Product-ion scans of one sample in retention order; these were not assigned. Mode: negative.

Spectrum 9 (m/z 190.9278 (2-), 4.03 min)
58.9577  101
87.9241  51
102.9475  1000
146.9376  259

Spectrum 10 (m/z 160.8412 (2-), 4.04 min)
52.0980  6
59.0126  14
65.0133  7
73.0283  11
88.9900  14
91.0289  9
98.0234  5
104.9850  17
107.0240  6
116.9851  11
119.0601  6
121.0271  15
132.9796  62
133.0401  7
133.8774  6
134.0347  38
153.6864  6
160.8411  1000

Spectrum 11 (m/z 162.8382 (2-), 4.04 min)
51.4429  8
51.4455  23
59.0127  9
65.0134  7
65.9973  7
74.9525  12
82.0399  51
85.0283  7
95.0608  6
118.9916  11
119.0324  9
119.0493  18
120.0557  15
121.0392  13
121.0509  38
136.0398  9
136.0503  43
162.8382  1000

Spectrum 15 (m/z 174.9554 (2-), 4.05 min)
118.9652  209
146.9602  1000
174.9554  96

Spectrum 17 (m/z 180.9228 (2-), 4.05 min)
83.0239  1000
92.9188  724
112.9214  130
112.9843  45
136.9088  373
180.9230  428

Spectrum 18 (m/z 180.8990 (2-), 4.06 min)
83.0239  1000
92.9188  706
112.9213  147
112.9846  46
136.9088  410

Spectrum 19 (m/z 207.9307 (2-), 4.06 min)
61.9872  267
87.9242  782
88.9320  76
101.9393  54
102.0175  49
103.9190  1000
104.9270  97
105.9343  102
106.0401  188
106.9432  76
118.9424  68
123.9451  64
133.0820  60
161.9262  49
163.9270  78
177.1584  49
179.9349  252
210.8869  52

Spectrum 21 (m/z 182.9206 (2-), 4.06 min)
83.0239  1000
94.9158  312
114.9192  140
138.9057  166
182.9205  440

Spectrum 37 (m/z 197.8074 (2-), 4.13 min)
103.9190  179
108.9344  69
122.8928  56
123.9007  78
160.8411  375
162.8381  1000
197.8073  936

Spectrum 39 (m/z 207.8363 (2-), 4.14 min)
61.9872  81
87.9241  806
88.9318  65
101.9400  37
103.9190  910
104.9267  142
105.9346  86
106.0403  81
106.9422  46
118.9423  52
123.9451  67
125.8722  530
127.8691  1000
157.8622  113
159.8592  145
162.8381  364
163.8461  381
179.9357  161

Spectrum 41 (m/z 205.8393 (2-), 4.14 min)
85.9286  31
101.9237  40
106.0398  284
125.8721  1000
157.8621  182
160.8412  244
161.8490  246

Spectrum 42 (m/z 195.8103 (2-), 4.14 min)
160.8412  1000
195.8105  690

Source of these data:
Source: Homo sapiens
Instrument: Thermo Q Exactive HF hybrid Orbitrap
Study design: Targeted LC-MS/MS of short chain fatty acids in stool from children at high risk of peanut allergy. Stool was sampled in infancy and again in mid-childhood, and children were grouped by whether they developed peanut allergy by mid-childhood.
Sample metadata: method: reversed phase C18, negative mode, targeted PRM, derivatized SCFA; time: mid-childhood; clinical group: no peanut allergy; material: stool; treatment: control_mid-childhood
Project: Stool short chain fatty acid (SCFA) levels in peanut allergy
